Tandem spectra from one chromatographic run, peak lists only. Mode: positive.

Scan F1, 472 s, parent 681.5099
• 127.111|4%
• 135.008|4%
• 158.963|4%
• 165.054|4%
• 184.073|10%
• 215.179|5%
• 250.177|5%
• 279.164|4%
• 297.167|100%
• 298.168|18%
• 301.146|4%
• 318.987|4%
• 337.104|4%
• 338.195|5%
• 406.325|5%
• 557.326|5%
• 679.483|8%
• 681.502|19%

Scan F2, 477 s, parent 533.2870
• 105.073|6%
• 121.058|5%
• 126.021|5%
• 131.081|7%
• 147.134|5%
• 158.111|6%
• 159.069|5%
• 159.083|8%
• 177.091|10%
• 197.124|5%
• 206.051|4%
• 226.211|5%
• 228.102|6%
• 245.071|10%
• 245.087|11%
• 307.243|5%
• 308.246|4%
• 329.227|4%
• 359.025|4%
• 477.217|7%
• 478.246|11%
• 481.405|4%
• 482.413|5%
• 489.265|6%
• 530.240|4%
• 531.234|4%
• 533.288|100%

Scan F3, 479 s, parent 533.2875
• 115.060|5%
• 165.092|5%
• 173.117|5%
• 197.133|11%
• 200.952|8%
• 224.064|6%
• 225.119|8%
• 245.070|20%
• 246.074|10%
• 253.161|6%
• 257.190|5%
• 301.128|5%
• 328.203|5%
• 329.239|22%
• 368.167|5%
• 461.238|5%
• 463.244|7%
• 477.208|9%
• 477.238|12%
• 478.256|10%
• 479.266|9%
• 530.245|5%
• 533.285|100%

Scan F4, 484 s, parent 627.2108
• 104.109|6%
• 137.012|3%
• 137.046|3%
• 146.978|3%
• 155.019|3%
• 158.952|4%
• 158.972|3%
• 171.019|13%
• 200.953|4%
• 216.929|5%
• 218.916|4%
• 223.067|5%
• 226.950|7%
• 235.171|3%
• 245.078|3%
• 301.039|3%
• 301.138|100%
• 302.144|21%
• 303.150|5%
• 340.355|3%
• 349.020|6%
• 349.050|8%
• 349.203|3%
• 350.067|3%
• 355.077|4%
• 391.290|4%
• 557.275|4%
• 560.001|3%
• 560.231|5%
• 562.243|3%
• 569.363|4%
• 572.298|3%
• 623.994|3%
• 624.053|5%

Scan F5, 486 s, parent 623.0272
• 104.112|9%
• 171.018|8%
• 184.074|28%
• 204.971|6%
• 269.935|11%
• 270.983|5%
• 274.916|5%
• 290.937|7%
• 291.937|8%
• 301.140|15%
• 311.920|6%
• 329.963|8%
• 331.932|11%
• 331.954|16%
• 351.956|10%
• 352.932|9%
• 353.955|15%
• 373.959|9%
• 391.967|6%
• 393.931|7%
• 393.973|18%
• 413.984|15%
• 415.934|5%
• 415.972|15%
• 455.986|24%
• 457.977|9%
• 475.996|18%
• 476.996|9%
• 477.988|46%
• 478.989|9%
• 540.003|100%
• 540.998|11%
• 558.021|25%
• 620.084|11%
• 621.102|17%
• 623.027|83%

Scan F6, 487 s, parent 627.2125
• 146.980|8%
• 158.951|5%
• 158.966|7%
• 167.052|10%
• 200.956|7%
• 223.062|66%
• 225.043|37%
• 268.000|6%
• 268.980|8%
• 283.030|6%
• 285.012|28%
• 286.008|21%
• 299.059|31%
• 300.058|19%
• 301.035|6%
• 301.065|10%
• 301.092|7%
• 301.137|100%
• 302.135|25%
• 303.023|12%
• 339.035|7%
• 349.053|12%
• 355.064|53%
• 356.017|6%
• 356.078|20%
• 357.057|9%
• 358.984|9%
• 359.024|39%
• 360.032|11%
• 371.105|8%
• 373.055|7%
• 373.081|9%
• 429.084|6%
• 560.251|18%
• 561.244|6%
• 569.354|6%

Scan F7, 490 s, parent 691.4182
• 158.960|2%
• 171.000|2%
• 184.024|3%
• 184.073|52%
• 185.045|1%
• 185.077|4%
• 188.975|1%
• 189.011|4%
• 216.925|2%
• 218.922|1%
• 226.942|4%
• 301.140|82%
• 302.144|13%
• 303.113|2%
• 303.144|3%
• 319.150|1%
• 349.049|1%
• 366.134|1%
• 368.284|2%
• 413.265|100%
• 414.214|3%
• 414.270|25%
• 415.264|5%
• 429.308|1%
• 454.289|1%
• 689.493|1%

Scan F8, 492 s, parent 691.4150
• 125.000|3%
• 171.005|4%
• 184.073|78%
• 185.078|6%
• 189.007|6%
• 205.048|2%
• 207.042|2%
• 216.924|7%
• 218.918|3%
• 226.953|8%
• 284.907|2%
• 301.050|3%
• 301.085|6%
• 301.141|81%
• 302.140|15%
• 303.021|2%
• 319.148|3%
• 362.941|2%
• 365.126|2%
• 369.357|2%
• 410.836|2%
• 413.108|3%
• 413.138|3%
• 413.182|9%
• 413.263|100%
• 414.264|34%
• 415.278|6%
• 454.304|2%
• 510.893|2%
• 519.241|2%
• 628.251|2%
• 689.518|2%

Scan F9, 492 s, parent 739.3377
• 124.996|3%
• 146.984|6%
• 158.968|3%
• 171.001|2%
• 184.023|3%
• 184.073|100%
• 185.025|2%
• 185.042|3%
• 185.077|6%
• 200.952|5%
• 228.035|2%
• 279.217|2%
• 297.170|2%
• 301.102|3%
• 301.144|16%
• 309.216|3%
• 349.064|3%
• 349.255|3%
• 413.068|2%
• 413.263|70%
• 414.261|12%
• 415.227|3%
• 415.268|3%
• 455.298|2%
• 556.462|6%
• 558.485|26%
• 559.429|3%
• 559.491|3%
• 560.442|5%
• 560.499|5%
• 601.406|3%
• 601.523|13%
• 664.458|3%
• 681.482|3%
• 682.472|9%
• 684.500|6%

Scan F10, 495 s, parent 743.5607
• 120.965|9%
• 135.010|7%
• 146.958|5%
• 146.984|47%
• 163.999|5%
• 164.927|14%
• 184.030|5%
• 184.074|66%
• 185.077|9%
• 200.952|31%
• 206.060|6%
• 226.947|6%
• 232.906|24%
• 265.239|5%
• 300.283|9%
• 336.930|19%
• 403.316|5%
• 405.344|8%
• 413.260|15%
• 414.263|10%
• 557.475|6%
• 558.491|18%
• 559.471|5%
• 560.500|100%
• 561.497|39%
• 562.513|12%
• 601.439|5%
• 601.516|19%
• 602.528|9%
• 603.517|6%
• 682.452|11%
• 684.496|59%
• 685.495|20%
• 686.506|8%
• 741.556|5%
• 743.562|36%

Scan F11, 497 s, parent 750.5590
• 105.067|4%
• 131.090|5%
• 133.112|5%
• 145.111|4%
• 158.969|4%
• 164.008|5%
• 184.071|30%
• 185.135|4%
• 203.161|5%
• 203.186|8%
• 213.093|4%
• 216.913|6%
• 226.955|4%
• 269.229|5%
• 301.108|4%
• 301.150|9%
• 360.319|5%
• 361.213|5%
• 361.272|44%
• 362.266|16%
• 364.259|4%
• 386.281|4%
• 387.292|21%
• 390.276|9%
• 413.162|6%
• 413.196|9%
• 413.264|100%
• 414.261|19%
• 427.331|4%
• 454.292|5%
• 585.533|4%
• 609.513|4%
• 611.511|4%
• 704.458|4%
• 705.461|5%
• 748.539|4%

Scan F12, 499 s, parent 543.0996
• 103.093|1%
• 142.944|5%
• 200.951|11%
• 226.168|1%
• 226.953|2%
• 252.871|2%
• 256.221|2%
• 256.264|3%
• 270.988|2%
• 274.277|1%
• 283.275|2%
• 285.274|1%
• 311.311|1%
• 421.984|1%
• 485.270|1%
• 540.539|1%
• 541.400|2%
• 541.437|1%
• 543.098|100%

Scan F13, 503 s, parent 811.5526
• 124.996|1%
• 146.982|5%
• 164.010|2%
• 184.073|100%
• 185.081|7%
• 186.080|2%
• 200.951|3%
• 202.944|1%
• 226.951|1%
• 301.126|1%
• 336.930|2%
• 404.915|1%
• 485.296|1%
• 485.351|2%
• 486.352|1%
• 489.285|1%
• 538.514|2%
• 560.396|1%
• 560.498|23%
• 561.500|10%
• 562.482|3%
• 626.564|2%
• 673.504|2%
• 682.475|1%
• 684.342|1%
• 684.491|19%
• 685.435|3%
• 685.491|7%
• 686.459|1%
• 743.469|4%
• 743.562|17%
• 744.469|2%
• 744.568|12%
• 745.564|3%
• 750.584|2%
• 809.632|1%

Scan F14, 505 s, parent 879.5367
• 134.999|7%
• 158.962|6%
• 163.143|6%
• 184.065|6%
• 184.080|7%
• 200.953|24%
• 209.063|6%
• 226.956|7%
• 232.907|6%
• 300.875|6%
• 336.930|13%
• 342.883|10%
• 404.915|8%
• 442.289|6%
• 472.894|16%
• 560.410|10%
• 560.497|80%
• 561.325|6%
• 561.502|40%
• 562.481|13%
• 562.523|10%
• 684.389|8%
• 684.485|69%
• 685.487|22%
• 686.516|7%
• 743.340|6%
• 743.401|8%
• 743.448|8%
• 743.574|100%
• 744.449|8%
• 744.573|31%
• 745.576|11%
• 795.517|6%
• 795.615|13%
• 875.693|6%
• 876.727|6%

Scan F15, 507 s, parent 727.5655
• 125.000|4%
• 129.061|3%
• 146.980|13%
• 184.074|100%
• 185.074|22%
• 186.080|25%
• 187.078|4%
• 189.166|3%
• 200.958|6%
• 263.229|4%
• 279.239|3%
• 292.299|4%
• 337.277|8%
• 361.275|11%
• 362.240|4%
• 362.273|3%
• 524.484|3%
• 528.472|8%
• 540.464|9%
• 541.482|12%
• 542.480|12%
• 544.474|8%
• 545.451|3%
• 546.414|6%
• 546.475|14%
• 560.495|7%
• 664.471|3%
• 665.456|7%
• 666.441|6%
• 667.497|3%
• 670.453|9%
• 670.485|7%
• 684.496|4%
• 685.478|3%
• 724.528|3%
• 725.526|3%

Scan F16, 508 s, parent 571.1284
• 226.950|7%
• 254.286|5%
• 255.243|4%
• 283.256|10%
• 284.289|6%
• 285.308|5%
• 311.280|6%
• 312.288|5%
• 543.097|10%
• 544.098|13%
• 545.105|12%
• 568.544|10%
• 571.129|100%

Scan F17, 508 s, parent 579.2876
• 127.035|3%
• 142.932|3%
• 180.891|3%
• 245.083|3%
• 257.165|3%
• 269.240|3%
• 301.049|5%
• 301.086|11%
• 301.139|100%
• 302.144|24%
• 303.144|3%
• 303.174|3%
• 327.167|3%
• 404.328|3%
• 576.252|22%
• 576.498|6%
• 577.259|8%

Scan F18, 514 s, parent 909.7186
• 200.955|16%
• 226.949|29%
• 232.911|10%
• 247.123|11%
• 317.186|9%
• 317.212|25%
• 335.218|51%
• 362.930|14%
• 404.916|10%
• 541.382|10%
• 545.379|15%
• 560.490|9%
• 611.461|10%
• 629.468|14%
• 653.452|11%
• 653.489|9%
• 656.479|15%
• 670.503|9%
• 683.513|10%
• 684.500|15%
• 739.595|10%
• 740.581|16%
• 741.595|10%
• 743.570|20%
• 769.580|15%
• 770.625|9%
• 793.627|11%
• 795.614|11%
• 809.627|16%
• 821.514|21%
• 821.634|100%
• 822.632|46%
• 823.642|23%
• 891.706|53%
• 892.715|23%
• 909.724|44%

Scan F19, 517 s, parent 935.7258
• 226.946|16%
• 278.221|9%
• 292.012|10%
• 317.216|16%
• 335.196|15%
• 362.931|15%
• 446.886|10%
• 487.379|14%
• 560.514|24%
• 565.392|11%
• 567.394|10%
• 625.454|10%
• 636.479|11%
• 643.423|9%
• 653.471|18%
• 682.502|13%
• 683.487|12%
• 684.475|17%
• 685.465|10%
• 695.520|10%
• 743.557|23%
• 744.563|23%
• 765.593|23%
• 783.575|10%
• 795.583|9%
• 795.615|12%
• 796.613|15%
• 847.486|10%
• 847.626|100%
• 848.609|36%
• 848.656|49%
• 849.667|11%
• 917.715|40%
• 918.712|21%
• 933.710|12%
• 935.720|47%

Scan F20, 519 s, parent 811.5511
• 146.983|6%
• 164.993|2%
• 184.073|100%
• 185.074|8%
• 200.951|3%
• 226.946|1%
• 305.981|2%
• 336.916|1%
• 404.912|2%
• 461.257|1%
• 485.364|2%
• 538.528|3%
• 560.267|2%
• 560.403|6%
• 560.496|65%
• 561.502|33%
• 562.466|3%
• 562.511|5%
• 684.287|2%
• 684.334|2%
• 684.490|66%
• 685.495|23%
• 686.394|2%
• 686.507|9%
• 741.548|2%
• 743.342|2%
• 743.404|2%
• 743.565|58%
• 744.561|29%
• 745.434|3%
• 745.565|7%
• 746.595|2%
• 808.540|2%
• 809.561|2%
• 809.631|2%
• 811.550|2%

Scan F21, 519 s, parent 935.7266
• 317.216|12%
• 335.218|33%
• 485.360|15%
• 486.356|11%
• 501.311|11%
• 560.493|18%
• 567.406|12%
• 571.407|14%
• 601.514|12%
• 602.517|10%
• 623.494|10%
• 624.499|15%
• 653.464|13%
• 654.471|15%
• 683.525|10%
• 684.419|11%
• 684.484|32%
• 685.483|17%
• 743.577|44%
• 744.563|27%
• 745.571|12%
• 765.582|13%
• 766.602|17%
• 783.607|12%
• 795.587|20%
• 804.538|13%
• 817.628|10%
• 847.646|83%
• 848.595|34%
• 848.649|59%
• 849.643|18%
• 917.723|37%
• 918.733|22%
• 919.718|13%
• 933.691|12%
• 935.725|100%

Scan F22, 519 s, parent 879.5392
• 104.111|4%
• 146.982|7%
• 184.075|3%
• 200.961|6%
• 226.954|6%
• 270.976|3%
• 461.313|3%
• 472.918|4%
• 538.516|4%
• 558.504|3%
• 559.445|2%
• 560.259|2%
• 560.361|3%
• 560.501|83%
• 561.503|27%
• 562.531|5%
• 684.304|4%
• 684.492|100%
• 685.356|3%
• 685.501|39%
• 686.484|8%
• 706.476|3%
• 713.557|3%
• 743.566|87%
• 744.434|3%
• 744.513|17%
• 744.569|45%
• 745.506|7%
• 745.579|11%
• 746.586|3%
• 795.550|3%
• 795.605|6%
• 811.558|3%
• 812.523|6%
• 813.501|3%
• 876.688|3%

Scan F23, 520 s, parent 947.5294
• 167.071|2%
• 200.960|4%
• 206.058|2%
• 216.883|2%
• 226.932|3%
• 226.951|3%
• 257.263|2%
• 286.305|2%
• 336.916|3%
• 367.202|2%
• 404.910|4%
• 526.394|3%
• 529.405|2%
• 540.879|2%
• 560.495|29%
• 561.356|2%
• 561.451|4%
• 561.508|14%
• 684.311|3%
• 684.489|49%
• 685.420|4%
• 685.504|24%
• 686.434|2%
• 686.475|7%
• 699.481|3%
• 742.564|2%
• 743.564|100%
• 744.472|7%
• 744.574|40%
• 745.574|15%
• 812.509|4%
• 812.554|3%
• 943.646|4%
• 943.733|7%
• 944.687|6%
• 944.768|3%

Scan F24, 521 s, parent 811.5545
• 124.994|2%
• 146.982|6%
• 184.074|99%
• 185.078|8%
• 186.001|1%
• 200.959|2%
• 206.056|2%
• 228.037|2%
• 231.101|2%
• 489.373|2%
• 538.471|2%
• 538.518|4%
• 539.478|2%
• 560.303|2%
• 560.499|100%
• 561.500|39%
• 562.498|5%
• 682.474|2%
• 683.487|2%
• 684.494|91%
• 685.344|2%
• 685.490|35%
• 686.500|12%
• 687.486|1%
• 741.565|2%
• 743.326|3%
• 743.361|3%
• 743.394|3%
• 743.564|87%
• 744.390|2%
• 744.570|39%
• 745.402|1%
• 745.490|3%
• 745.575|11%
• 753.488|2%
• 809.603|2%

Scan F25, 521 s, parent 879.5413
• 146.980|5%
• 226.947|2%
• 335.214|5%
• 336.921|3%
• 461.393|2%
• 524.276|2%
• 538.521|4%
• 560.368|3%
• 560.501|72%
• 561.366|2%
• 561.503|37%
• 562.506|6%
• 597.491|2%
• 641.183|2%
• 684.375|9%
• 684.495|82%
• 685.340|3%
• 685.497|25%
• 686.441|3%
• 686.505|11%
• 687.496|3%
• 743.368|3%
• 743.441|5%
• 743.564|100%
• 744.304|3%
• 744.456|5%
• 744.568|36%
• 745.562|12%
• 746.571|4%
• 795.613|4%
• 807.506|2%
• 812.513|4%
• 813.461|3%
• 865.670|2%
• 876.688|2%
• 877.728|2%

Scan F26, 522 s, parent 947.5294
• 226.953|5%
• 336.923|2%
• 436.866|2%
• 485.345|2%
• 485.367|3%
• 560.497|21%
• 561.388|2%
• 561.435|4%
• 561.501|10%
• 562.525|3%
• 563.483|3%
• 612.717|2%
• 671.260|2%
• 684.321|4%
• 684.491|47%
• 685.373|2%
• 685.491|18%
• 686.385|2%
• 686.459|5%
• 686.504|6%
• 743.277|2%
• 743.312|3%
• 743.405|5%
• 743.568|100%
• 744.389|2%
• 744.568|42%
• 745.574|11%
• 811.545|3%
• 812.513|4%
• 813.506|2%
• 814.585|2%
• 943.724|2%
• 943.764|3%
• 944.738|6%
• 945.524|2%
• 945.697|2%

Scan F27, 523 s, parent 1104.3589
• 184.074|4%
• 198.066|2%
• 216.919|2%
• 226.953|2%
• 437.926|2%
• 558.869|2%
• 560.471|2%
• 684.406|3%
• 684.491|25%
• 685.495|6%
• 721.584|2%
• 725.543|2%
• 734.824|2%
• 741.524|2%
• 743.283|2%
• 743.341|5%
• 743.566|100%
• 744.400|3%
• 744.571|49%
• 745.469|2%
• 745.571|14%
• 746.578|4%
• 812.539|3%
• 837.654|2%
• 1077.617|2%

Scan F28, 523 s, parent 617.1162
• 184.081|1%
• 222.997|1%
• 225.041|2%
• 226.034|2%
• 226.953|1%
• 271.985|1%
• 299.055|2%
• 302.035|1%
• 413.970|1%
• 485.357|1%
• 547.257|1%
• 560.256|1%
• 615.421|1%
• 615.532|1%
• 615.585|1%
• 617.115|100%

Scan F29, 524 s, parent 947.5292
• 184.080|3%
• 336.919|2%
• 472.909|5%
• 485.327|5%
• 485.367|8%
• 486.340|2%
• 560.397|2%
• 560.448|5%
• 560.500|30%
• 561.505|12%
• 562.512|2%
• 662.455|2%
• 684.352|4%
• 684.495|49%
• 685.490|21%
• 686.468|2%
• 686.510|2%
• 711.536|3%
• 743.128|3%
• 743.379|3%
• 743.566|100%
• 744.299|2%
• 744.440|2%
• 744.573|46%
• 745.578|12%
• 804.535|2%
• 811.510|3%
• 812.550|2%
• 814.517|3%
• 943.707|3%
• 944.706|2%
• 944.750|2%
• 944.786|2%
• 945.592|2%
• 945.754|3%
• 945.802|2%

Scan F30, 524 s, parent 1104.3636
• 104.107|3%
• 184.075|4%
• 560.490|2%
• 561.501|2%
• 684.406|4%
• 684.493|18%
• 685.495|9%
• 694.900|4%
• 721.543|2%
• 741.542|2%
• 743.338|3%
• 743.564|100%
• 744.219|2%
• 744.393|2%
• 744.564|44%
• 745.568|12%
• 746.586|3%
• 811.544|2%
• 812.540|2%
• 830.495|3%
• 830.564|3%
• 900.557|2%
• 1031.259|2%

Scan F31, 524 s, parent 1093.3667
• 179.785|2%
• 184.073|100%
• 185.076|4%
• 198.088|2%
• 298.066|2%
• 508.556|2%
• 560.495|3%
• 566.880|2%
• 631.472|2%
• 684.417|2%
• 684.492|7%
• 685.494|4%
• 721.446|3%
• 721.587|22%
• 722.552|9%
• 722.590|11%
• 723.521|3%
• 723.586|3%
• 724.587|2%
• 726.549|2%
• 729.565|2%
• 743.386|3%
• 743.566|35%
• 744.565|18%
• 745.538|2%
• 745.585|4%
• 811.575|3%
• 846.793|2%
• 1042.690|2%

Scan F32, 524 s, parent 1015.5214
• 104.099|2%
• 146.944|2%
• 158.954|2%
• 185.087|2%
• 296.018|2%
• 396.954|2%
• 558.470|2%
• 560.407|5%
• 560.493|19%
• 561.465|5%
• 561.502|6%
• 572.858|2%
• 621.493|3%
• 676.371|2%
• 682.471|2%
• 684.387|3%
• 684.495|37%
• 685.475|12%
• 685.512|8%
• 686.463|4%
• 686.507|6%
• 734.511|2%
• 741.550|2%
• 743.232|4%
• 743.285|2%
• 743.433|6%
• 743.566|100%
• 744.569|37%
• 745.419|2%
• 745.482|4%
• 745.569|9%
• 746.574|2%
• 811.556|3%
• 812.462|4%
• 812.549|6%
• 813.505|2%

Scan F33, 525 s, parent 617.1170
• 126.097|1%
• 184.114|1%
• 223.065|3%
• 224.057|1%
• 225.043|1%
• 227.012|1%
• 227.046|1%
• 241.095|1%
• 299.068|1%
• 300.065|1%
• 301.046|1%
• 337.084|1%
• 357.067|1%
• 358.061|1%
• 475.271|1%
• 539.962|1%
• 614.359|1%
• 615.430|1%
• 617.116|100%

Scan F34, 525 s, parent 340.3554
• 109.107|11%
• 125.098|6%
• 186.213|4%
• 205.183|4%
• 237.234|5%
• 301.140|5%
• 340.357|100%

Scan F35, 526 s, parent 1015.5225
• 146.991|3%
• 226.942|3%
• 228.036|2%
• 336.930|2%
• 415.251|2%
• 560.501|21%
• 561.411|3%
• 561.493|5%
• 562.472|3%
• 684.385|4%
• 684.494|57%
• 685.417|3%
• 685.496|26%
• 686.433|3%
• 686.513|5%
• 687.506|3%
• 743.356|3%
• 743.469|12%
• 743.563|100%
• 744.572|44%
• 745.449|3%
• 745.509|3%
• 745.575|6%
• 746.837|2%
• 757.467|2%
• 811.529|9%
• 812.481|3%
• 812.528|5%
• 821.549|2%

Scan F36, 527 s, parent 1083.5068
• 104.109|3%
• 184.069|10%
• 185.083|4%
• 226.956|5%
• 336.918|3%
• 472.898|3%
• 560.510|13%
• 561.490|3%
• 562.511|3%
• 650.872|3%
• 684.320|4%
• 684.493|29%
• 685.461|6%
• 685.503|8%
• 686.502|4%
• 743.376|4%
• 743.445|7%
• 743.567|100%
• 744.362|4%
• 744.461|5%
• 744.578|36%
• 745.553|8%
• 746.537|3%
• 746.572|3%
• 811.471|4%
• 811.547|13%
• 812.442|3%
• 812.525|5%
• 813.570|5%
• 1016.580|3%
• 1081.796|3%

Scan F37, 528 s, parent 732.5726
• 184.074|100%
• 185.075|5%
• 538.502|1%
• 560.502|9%
• 561.510|3%
• 562.491|1%
• 684.371|1%
• 684.427|2%
• 684.492|10%
• 685.493|5%
• 686.487|2%
• 721.578|3%
• 722.607|2%
• 723.586|2%
• 730.523|1%
• 732.562|2%

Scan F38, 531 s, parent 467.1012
• 171.008|4%
• 177.086|8%
• 181.062|3%
• 189.018|11%
• 195.129|3%
• 283.202|3%
• 329.173|15%
• 400.281|5%
• 467.102|100%

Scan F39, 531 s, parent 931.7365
• 99.028|2%
• 226.951|3%
• 355.180|2%
• 403.280|2%
• 469.338|10%
• 470.276|2%
• 470.364|2%
• 485.216|2%
• 485.358|100%
• 486.255|2%
• 486.282|3%
• 486.361|31%
• 487.369|7%
• 488.366|2%
• 489.338|2%
• 553.396|2%
• 560.499|2%
• 636.365|2%
• 637.477|3%
• 653.488|2%
• 657.337|2%
• 666.499|2%
• 684.494|7%
• 709.528|2%
• 725.558|3%
• 743.512|2%
• 743.564|11%
• 744.562|3%
• 745.436|2%
• 793.571|2%
• 795.607|2%
• 835.641|2%
• 847.652|14%
• 848.618|4%
• 917.720|8%
• 918.720|3%

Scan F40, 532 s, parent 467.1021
• 150.108|6%
• 151.161|6%
• 189.016|21%
• 329.173|40%
• 376.233|6%
• 467.103|100%

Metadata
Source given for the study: animalia
MS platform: maXis
Preparation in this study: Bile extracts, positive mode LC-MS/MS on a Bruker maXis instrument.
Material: bile
Method: positive mode LC-MS/MS, maXis
Title: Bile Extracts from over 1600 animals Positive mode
